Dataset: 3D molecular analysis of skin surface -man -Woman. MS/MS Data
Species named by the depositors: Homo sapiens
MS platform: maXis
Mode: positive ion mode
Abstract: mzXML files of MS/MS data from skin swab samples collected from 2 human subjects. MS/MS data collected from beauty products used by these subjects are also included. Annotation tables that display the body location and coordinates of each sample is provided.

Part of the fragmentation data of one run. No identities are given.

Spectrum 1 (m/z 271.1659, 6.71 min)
Mass | RelativeIntensity
--- | ---
80.8914 | 30
97.0957 | 30
99.0865 | 38
111.0752 | 33
121.1016 | 67
135.0004 | 36
162.1376 | 42
165.1237 | 32
189.1656 | 32
189.9958 | 29
193.1829 | 44
203.9419 | 30
209.0924 | 27
233.1149 | 35
253.2294 | 30
256.2150 | 28
269.1903 | 28
271.1630 | 100

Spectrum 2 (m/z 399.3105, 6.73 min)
Mass | RelativeIntensity
--- | ---
99.0429 | 10
120.8520 | 12
209.0435 | 9
248.8152 | 10
255.2316 | 9
308.1532 | 10
309.2881 | 9
310.3194 | 13
318.1579 | 9
344.2103 | 9
351.7051 | 11
357.3455 | 10
373.7114 | 10
375.2017 | 9
378.3073 | 10
380.7304 | 10
397.2897 | 20
399.3082 | 100

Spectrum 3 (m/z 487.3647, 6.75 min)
Mass | RelativeIntensity
--- | ---
165.1160 | 9
166.0815 | 8
249.1544 | 8
278.1546 | 9
279.2077 | 8
301.7277 | 10
329.1379 | 7
338.3466 | 9
385.1700 | 9
397.1624 | 7
404.1772 | 7
440.2265 | 10
448.1282 | 7
449.7220 | 9
463.2425 | 9
482.2541 | 8
485.2896 | 14
487.3582 | 100

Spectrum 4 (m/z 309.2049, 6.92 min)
Mass | RelativeIntensity
--- | ---
108.0569 | 29
135.0027 | 26
165.1596 | 34
203.2179 | 41
209.0954 | 28
217.8616 | 29
266.2793 | 40
275.2879 | 33
275.9453 | 41
285.1718 | 30
291.2020 | 31
309.2018 | 100

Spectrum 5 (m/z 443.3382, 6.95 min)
Mass | RelativeIntensity
--- | ---
129.1209 | 2
133.0811 | 2
139.1078 | 2
146.0629 | 2
171.0943 | 2
204.0528 | 2
295.2401 | 2
325.3161 | 2
371.8673 | 2
379.0356 | 2
392.9066 | 2
401.1385 | 2
423.3843 | 2
440.2559 | 2
440.7531 | 2
441.2626 | 2
441.3260 | 2
443.3341 | 100

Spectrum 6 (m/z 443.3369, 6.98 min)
Mass | RelativeIntensity
--- | ---
109.1000 | 3
169.0829 | 4
191.1751 | 4
195.0629 | 3
227.1767 | 3
306.1654 | 3
325.2433 | 3
337.2093 | 3
342.7316 | 3
351.6867 | 3
361.2148 | 3
382.8811 | 3
383.1927 | 3
426.3789 | 3
428.3412 | 3
433.7164 | 3
441.2698 | 4
443.3327 | 100

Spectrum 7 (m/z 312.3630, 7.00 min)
Mass | RelativeIntensity
--- | ---
94.0067 | 5
135.0030 | 5
135.8807 | 6
146.0631 | 5
172.1139 | 5
207.1405 | 6
225.1179 | 4
226.2570 | 6
226.7722 | 6
233.2247 | 6
236.9105 | 5
237.1188 | 7
247.0890 | 6
281.0768 | 6
294.2497 | 5
296.2943 | 6
298.7834 | 5
312.3612 | 100

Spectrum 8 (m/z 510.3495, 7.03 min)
Mass | RelativeIntensity
--- | ---
124.0142 | 51
133.0826 | 48
144.0712 | 53
171.1465 | 53
177.1075 | 54
251.1281 | 51
257.1718 | 49
269.1850 | 70
270.2790 | 49
285.1787 | 53
291.1538 | 61
311.2866 | 78
312.3388 | 50
320.1848 | 49
507.3262 | 54
507.8049 | 49
508.3567 | 68
510.3438 | 100

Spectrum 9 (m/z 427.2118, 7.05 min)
Mass | RelativeIntensity
--- | ---
109.0583 | 4
165.0342 | 4
171.0657 | 4
177.1259 | 3
270.2395 | 4
293.3658 | 4
318.2255 | 4
323.2221 | 3
326.3495 | 4
339.3394 | 3
368.3565 | 4
369.2021 | 4
383.1692 | 4
399.2116 | 4
399.7486 | 4
425.2122 | 7
425.2281 | 6
427.2076 | 100

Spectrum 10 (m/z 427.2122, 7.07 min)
Mass | RelativeIntensity
--- | ---
133.0697 | 8
172.2051 | 7
224.1156 | 6
261.7750 | 6
285.1920 | 6
310.6880 | 9
311.2916 | 14
324.8487 | 6
349.0941 | 6
363.3361 | 7
366.0115 | 8
407.2922 | 6
410.2133 | 6
425.2203 | 12
425.2661 | 7
425.3400 | 7
425.3687 | 6
427.2086 | 100

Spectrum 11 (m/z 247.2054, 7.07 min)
Mass | RelativeIntensity
--- | ---
79.9474 | 18
95.0826 | 20
119.0822 | 28
121.0995 | 20
123.0839 | 20
127.9185 | 24
129.0667 | 20
133.0996 | 24
135.0005 | 16
137.0057 | 15
141.0605 | 18
161.1232 | 20
177.1684 | 18
203.0733 | 23
215.1093 | 18
215.9391 | 28
233.0665 | 19
247.2024 | 100

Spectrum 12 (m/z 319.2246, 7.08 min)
Mass | RelativeIntensity
--- | ---
113.9355 | 5
117.9426 | 14
183.9011 | 5
201.1241 | 12
207.1748 | 9
233.9849 | 6
243.0885 | 12
279.1573 | 12
287.3470 | 13
305.2956 | 8
310.8177 | 10
311.2775 | 5
316.7754 | 4
317.0730 | 9
317.1139 | 11
317.2018 | 21
317.6650 | 5
319.2244 | 100

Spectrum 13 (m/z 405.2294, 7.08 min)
Mass | RelativeIntensity
--- | ---
141.8226 | 11
149.0145 | 13
159.1111 | 13
213.1582 | 13
253.0555 | 15
257.2481 | 15
269.2428 | 11
279.1935 | 12
283.2528 | 10
297.1720 | 11
318.2044 | 13
325.2737 | 100
326.2740 | 35
359.7225 | 12
385.0337 | 10
402.3712 | 15
402.3992 | 14
403.2834 | 23

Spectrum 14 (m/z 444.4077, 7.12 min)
Mass | RelativeIntensity
--- | ---
97.0996 | 6
115.0704 | 4
140.9988 | 5
239.2528 | 6
259.2050 | 4
278.6989 | 5
281.2563 | 5
286.7058 | 5
311.2898 | 24
313.3056 | 4
336.1718 | 6
385.1580 | 8
403.2013 | 4
424.4368 | 5
438.3908 | 4
441.2790 | 5
442.3910 | 4
444.4034 | 100

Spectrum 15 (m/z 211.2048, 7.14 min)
Mass | RelativeIntensity
--- | ---
95.0816 | 49
97.0996 | 50
109.0992 | 100
123.1137 | 41
127.1451 | 42
155.0652 | 52
183.0840 | 42
211.2011 | 67

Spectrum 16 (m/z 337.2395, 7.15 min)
Mass | RelativeIntensity
--- | ---
105.0697 | 52
153.0893 | 38
165.0894 | 82
173.1279 | 34
181.1182 | 34
193.1191 | 41
249.1353 | 42
253.1754 | 42
263.1953 | 56
273.1916 | 42
275.2050 | 35
290.9566 | 46
291.1903 | 100
293.1985 | 53
335.1874 | 45
335.2165 | 33
335.2603 | 40
335.2894 | 45

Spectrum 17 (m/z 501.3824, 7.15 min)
Mass | RelativeIntensity
--- | ---
130.0337 | 16
227.1104 | 12
229.2061 | 15
247.2198 | 13
272.9778 | 14
273.1760 | 100
275.9615 | 12
279.2075 | 19
292.2486 | 12
293.2121 | 17
316.8882 | 12
326.7231 | 18
388.2261 | 12
418.2279 | 12
427.2952 | 12
498.3577 | 33
499.3347 | 23
499.3788 | 53

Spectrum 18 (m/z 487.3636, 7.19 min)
Mass | RelativeIntensity
--- | ---
133.0962 | 7
140.1448 | 4
142.9386 | 4
143.1004 | 4
148.8686 | 5
204.9321 | 4
219.1265 | 4
237.1552 | 4
347.3264 | 4
351.2090 | 4
353.2109 | 4
389.3212 | 4
405.2142 | 4
407.3401 | 5
467.3380 | 4
484.2534 | 5
485.1120 | 11
487.3598 | 100

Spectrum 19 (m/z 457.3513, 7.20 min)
Mass | RelativeIntensity
--- | ---
112.9667 | 9
115.0300 | 9
128.9671 | 10
147.0169 | 13
186.9033 | 9
195.0656 | 9
224.0976 | 10
247.0636 | 10
291.3174 | 10
305.2432 | 9
325.7027 | 10
399.2951 | 10
411.3625 | 11
448.8658 | 9
455.2167 | 9
455.3260 | 14
455.4951 | 9
457.3472 | 100

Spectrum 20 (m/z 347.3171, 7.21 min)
Mass | RelativeIntensity
--- | ---
127.0038 | 73
144.0901 | 65
151.0895 | 73
171.9647 | 75
179.0033 | 65
199.1643 | 68
200.8614 | 65
219.9018 | 67
223.1184 | 90
262.0130 | 45
273.2213 | 100
285.2723 | 50
327.9547 | 48
333.2883 | 87
345.0858 | 78
345.2227 | 43
345.3706 | 63
347.3186 | 75

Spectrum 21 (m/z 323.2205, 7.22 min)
Mass | RelativeIntensity
--- | ---
125.0890 | 15
149.9974 | 10
153.1235 | 12
190.9956 | 5
209.1873 | 14
218.2582 | 8
219.1293 | 8
231.2106 | 8
239.0529 | 10
257.0182 | 11
281.0629 | 11
293.7066 | 21
303.2852 | 13
306.2626 | 11
320.2057 | 8
321.2268 | 15
323.2164 | 100

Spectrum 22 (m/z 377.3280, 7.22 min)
Mass | RelativeIntensity
--- | ---
109.0687 | 59
109.0936 | 49
166.0840 | 73
182.0192 | 46
195.1212 | 96
260.3181 | 55
271.2675 | 42
311.2385 | 38
323.2326 | 77
323.2648 | 100
332.1884 | 42
333.1866 | 46
339.0790 | 54
344.1844 | 64
359.3041 | 41
375.1323 | 55
375.3636 | 57
377.3247 | 95

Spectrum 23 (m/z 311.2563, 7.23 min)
Mass | RelativeIntensity
--- | ---
110.0582 | 3
145.0999 | 3
149.1236 | 4
157.1165 | 3
161.0952 | 3
165.1160 | 3
176.0706 | 3
198.1461 | 3
207.1716 | 3
215.7780 | 3
222.2631 | 3
228.8593 | 4
235.1673 | 3
272.8859 | 3
285.2690 | 3
287.8427 | 3
309.1251 | 3
311.2547 | 100

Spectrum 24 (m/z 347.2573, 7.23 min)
Mass | RelativeIntensity
--- | ---
135.0003 | 10
143.0099 | 11
165.9430 | 8
234.8927 | 9
253.2293 | 12
277.0802 | 9
289.2014 | 10
293.2055 | 5
305.2465 | 11
316.0706 | 6
316.1165 | 15
317.0443 | 9
326.1229 | 14
339.9004 | 7
342.0464 | 10
345.1081 | 12
345.1712 | 10
347.2535 | 100

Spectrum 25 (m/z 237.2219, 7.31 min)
Mass | RelativeIntensity
--- | ---
93.0653 | 50
98.9676 | 28
109.0853 | 45
111.1129 | 41
121.0993 | 22
124.1138 | 38
125.0933 | 36
125.1313 | 47
125.1491 | 38
135.1122 | 66
152.9020 | 14
165.1620 | 32
202.0704 | 26
205.7561 | 32
219.0114 | 32
219.1355 | 29
219.2094 | 79
237.2186 | 100

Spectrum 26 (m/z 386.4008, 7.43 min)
Mass | RelativeIntensity
--- | ---
145.0185 | 6
154.1597 | 5
226.1310 | 5
313.9057 | 5
321.2395 | 7
321.2752 | 5
338.3365 | 7
338.3713 | 7
339.3745 | 7
344.9567 | 5
346.2516 | 7
347.2225 | 8
358.2028 | 6
366.3636 | 6
368.3851 | 34
369.3897 | 26
384.2824 | 7
386.3980 | 100

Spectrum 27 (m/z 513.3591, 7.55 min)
Mass | RelativeIntensity
--- | ---
83.9028 | 37
175.1450 | 27
260.0678 | 26
265.1795 | 29
268.9651 | 27
397.2679 | 71
397.2986 | 31
398.2750 | 39
415.2504 | 26
424.8268 | 35
439.2719 | 29
454.2825 | 32
455.3077 | 65
504.3170 | 29
504.7819 | 28
511.3413 | 51
511.8183 | 29
513.3555 | 100

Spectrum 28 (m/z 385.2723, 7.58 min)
Mass | RelativeIntensity
--- | ---
123.1138 | 26
166.2124 | 40
195.1352 | 28
220.9509 | 30
241.1901 | 25
272.0616 | 27
277.2328 | 23
291.2224 | 26
325.2361 | 29
325.2683 | 27
343.3324 | 24
347.0965 | 26
351.8510 | 28
368.3884 | 31
369.3847 | 57
376.7725 | 27
383.2786 | 100
385.2702 | 82

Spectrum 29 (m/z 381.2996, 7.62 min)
Mass | RelativeIntensity
--- | ---
192.0007 | 66
195.0488 | 76
230.9746 | 55
272.0843 | 77
312.2364 | 71
313.2218 | 55
322.2638 | 85
325.2466 | 77
337.1140 | 58
338.1489 | 58
343.1625 | 66
360.2507 | 84
375.7685 | 87
377.6573 | 84
379.1578 | 69
379.2816 | 100
379.3105 | 66
379.3360 | 61

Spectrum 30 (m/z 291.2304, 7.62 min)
Mass | RelativeIntensity
--- | ---
95.0456 | 21
98.0925 | 18
124.8510 | 18
142.1236 | 13
160.1289 | 100
161.1335 | 19
175.0527 | 11
207.0199 | 15
241.1652 | 26
253.1217 | 14
257.0438 | 22
269.1216 | 7
273.2198 | 37
274.2222 | 19
275.1259 | 22
289.1237 | 19
289.1508 | 15
289.2151 | 15

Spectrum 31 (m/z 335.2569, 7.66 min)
Mass | RelativeIntensity
--- | ---
125.0267 | 8
134.9980 | 6
162.0387 | 5
195.1656 | 4
207.0628 | 5
214.7794 | 6
230.9867 | 4
241.9446 | 9
251.1341 | 7
269.0302 | 6
276.9378 | 9
291.1475 | 8
292.2283 | 5
319.3303 | 5
333.2302 | 5
333.2738 | 9
333.3429 | 9
335.2541 | 100

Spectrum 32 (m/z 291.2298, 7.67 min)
Mass | RelativeIntensity
--- | ---
81.9923 | 17
123.1424 | 25
142.1189 | 35
153.0866 | 22
160.0814 | 23
160.1294 | 100
161.1299 | 22
177.0860 | 19
191.1744 | 24
220.9359 | 20
233.0875 | 10
234.0882 | 25
268.7104 | 10
273.2135 | 35
274.1530 | 19
274.2354 | 21
289.1542 | 16

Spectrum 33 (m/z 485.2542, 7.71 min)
Mass | RelativeIntensity
--- | ---
133.0811 | 6
135.8944 | 5
228.1163 | 6
292.2215 | 6
309.2756 | 8
310.0986 | 5
311.8533 | 6
341.6969 | 6
366.7349 | 6
400.2300 | 5
404.7215 | 7
422.7660 | 7
427.9662 | 5
467.2946 | 7
481.8219 | 6
482.3670 | 15
483.3766 | 40
485.2509 | 100

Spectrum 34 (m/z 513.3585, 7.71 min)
Mass | RelativeIntensity
--- | ---
109.0936 | 18
122.0583 | 21
130.9545 | 16
185.1363 | 16
211.9481 | 15
239.2406 | 15
286.1874 | 17
346.0070 | 16
371.2541 | 21
443.2421 | 16
456.3139 | 35
470.8289 | 18
510.2738 | 16
510.3412 | 18
510.8568 | 48
511.3418 | 23
511.5243 | 16
513.3550 | 100

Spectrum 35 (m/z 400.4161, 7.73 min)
Mass | RelativeIntensity
--- | ---
143.0682 | 9
164.1916 | 9
277.2460 | 9
278.1679 | 10
280.1296 | 10
297.1924 | 10
312.3053 | 11
336.7562 | 12
344.0664 | 9
352.3811 | 10
356.6865 | 9
364.3835 | 10
382.3991 | 36
382.4302 | 18
383.4024 | 11
385.3029 | 9
398.2221 | 10
400.4128 | 100

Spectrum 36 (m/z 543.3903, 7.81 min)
Mass | RelativeIntensity
--- | ---
108.0795 | 10
123.0365 | 14
124.0407 | 13
157.8858 | 11
195.1017 | 11
203.1469 | 12
221.1342 | 11
243.1193 | 11
261.1312 | 12
273.8006 | 10
305.2327 | 14
337.1031 | 10
463.2585 | 13
471.3299 | 12
507.8492 | 11
540.4116 | 11
541.3955 | 10
543.3871 | 100

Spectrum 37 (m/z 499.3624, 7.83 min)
Mass | RelativeIntensity
--- | ---
203.1838 | 9
210.1066 | 11
210.1297 | 11
221.1935 | 10
244.8820 | 10
254.1455 | 15
293.1306 | 11
294.2049 | 10
389.1014 | 11
412.7036 | 10
422.1976 | 12
439.3233 | 19
441.3171 | 10
442.3210 | 10
496.8192 | 10
497.3593 | 44
497.4316 | 12
499.3658 | 100

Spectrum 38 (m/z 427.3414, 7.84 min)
Mass | RelativeIntensity
--- | ---
164.1126 | 5
217.1015 | 5
240.0972 | 5
245.7641 | 5
255.1236 | 7
272.7019 | 6
296.8940 | 5
302.2327 | 6
311.2843 | 8
324.3394 | 5
333.1796 | 5
347.9459 | 5
381.7953 | 5
396.1875 | 5
421.1392 | 5
425.3260 | 5
425.3548 | 8
427.3369 | 100

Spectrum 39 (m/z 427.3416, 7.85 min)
Mass | RelativeIntensity
--- | ---
109.0977 | 6
202.1127 | 4
203.1835 | 4
266.8280 | 6
293.2325 | 4
324.3174 | 4
335.1581 | 4
367.3407 | 5
384.3811 | 4
387.2815 | 4
389.3335 | 3
391.8220 | 4
406.2358 | 4
409.3302 | 4
420.8895 | 5
425.2984 | 4
425.3514 | 4
427.3376 | 100

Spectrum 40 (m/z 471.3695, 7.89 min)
Mass | RelativeIntensity
--- | ---
125.0514 | 2
167.9875 | 2
183.0708 | 2
183.1570 | 2
209.1531 | 2
213.1669 | 2
249.1923 | 2
279.8135 | 2
297.9375 | 2
349.1648 | 2
411.7019 | 2
437.9251 | 2
463.7314 | 2
465.8165 | 2
469.3310 | 2
469.4076 | 3
469.8583 | 2
471.3660 | 100

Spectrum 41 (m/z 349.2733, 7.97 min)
Mass | RelativeIntensity
--- | ---
115.8490 | 40
139.8623 | 11
199.1757 | 24
218.1732 | 33
227.0117 | 27
260.2189 | 29
266.0359 | 5
277.1037 | 33
304.2359 | 23
305.2538 | 35
306.2467 | 35
307.1482 | 28
319.1848 | 16
345.0197 | 19
346.0629 | 15
347.2538 | 100

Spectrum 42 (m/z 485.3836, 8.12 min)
Mass | RelativeIntensity
--- | ---
138.1238 | 6
233.0909 | 5
242.9335 | 5
249.1485 | 5
311.2952 | 5
324.7520 | 6
327.0837 | 5
332.7043 | 7
335.3047 | 5
382.0719 | 6
403.1982 | 5
425.4510 | 5
469.1686 | 6
469.3238 | 5
482.3291 | 6
482.3745 | 11
483.2812 | 6
485.3831 | 100

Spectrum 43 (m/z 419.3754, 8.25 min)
Mass | RelativeIntensity
--- | ---
133.0835 | 51
134.0147 | 56
135.0002 | 36
169.1913 | 43
177.1071 | 58
195.1215 | 97
196.1201 | 39
197.1248 | 49
214.9835 | 51
216.9253 | 47
217.0748 | 43
226.2624 | 42
227.2303 | 49
309.1074 | 42
313.3183 | 52
337.0262 | 42
353.3013 | 51
354.3047 | 100

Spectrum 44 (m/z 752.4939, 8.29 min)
Mass | RelativeIntensity
--- | ---
135.0004 | 4
217.0926 | 4
353.2979 | 6
551.8987 | 4
689.6237 | 5
712.4380 | 4
720.4653 | 4
726.1010 | 4
727.8019 | 4
728.4409 | 4
739.3525 | 5
747.5460 | 4
748.5261 | 5
749.5320 | 10
749.9554 | 5
750.0031 | 10
750.5237 | 10
752.4869 | 100

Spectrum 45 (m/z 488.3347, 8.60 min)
Mass | RelativeIntensity
--- | ---
134.9991 | 13
233.0757 | 11
233.1141 | 20
247.0326 | 10
264.2020 | 11
270.9665 | 10
333.1908 | 10
337.2424 | 25
348.9492 | 13
404.9102 | 14
458.3227 | 11
469.3430 | 11
477.3350 | 10
485.3549 | 15
485.7923 | 12
485.8493 | 13
486.3508 | 18
488.3296 | 100

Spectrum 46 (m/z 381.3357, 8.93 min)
Mass | RelativeIntensity
--- | ---
132.9776 | 8
143.0717 | 8
174.1059 | 13
243.9482 | 6
246.9757 | 7
270.9724 | 6
280.2192 | 8
289.9192 | 9
311.0171 | 8
315.0031 | 10
315.8792 | 8
316.0030 | 9
324.3138 | 10
327.7526 | 11
357.8934 | 9
364.2805 | 8
376.6946 | 6
381.3324 | 100

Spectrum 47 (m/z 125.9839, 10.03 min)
Mass | RelativeIntensity
--- | ---
85.9588 | 32
110.0048 | 100
111.9771 | 40
124.0832 | 56

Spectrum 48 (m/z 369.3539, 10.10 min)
Mass | RelativeIntensity
--- | ---
95.0843 | 55
105.0647 | 46
107.9740 | 39
119.0841 | 52
122.1065 | 39
124.1137 | 40
126.9836 | 52
147.1133 | 40
159.1158 | 41
161.1268 | 57
163.1501 | 52
185.2092 | 54
191.1715 | 53
205.2425 | 57
215.1673 | 47
233.2210 | 58
257.2235 | 48
369.3507 | 100

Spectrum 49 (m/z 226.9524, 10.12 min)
Mass | RelativeIntensity
--- | ---
90.9730 | 88
143.9563 | 61
154.9463 | 77
157.1689 | 73
158.0158 | 54
159.9656 | 57
169.0750 | 100
182.0756 | 52
185.1024 | 93
186.1069 | 79
196.1092 | 70
197.0970 | 68
200.1428 | 84
202.0336 | 62
207.0943 | 55
212.0234 | 71
225.1085 | 41
225.1384 | 50

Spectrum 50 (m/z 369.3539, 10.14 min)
Mass | RelativeIntensity
--- | ---
106.0696 | 20
108.0795 | 20
109.1019 | 31
121.0982 | 21
129.0597 | 22
135.1183 | 29
146.1662 | 21
149.1348 | 20
153.1580 | 23
161.1268 | 42
203.1779 | 24
205.1941 | 23
215.1759 | 36
217.2009 | 21
243.2091 | 22
301.2092 | 28
367.1463 | 20
369.3508 | 100
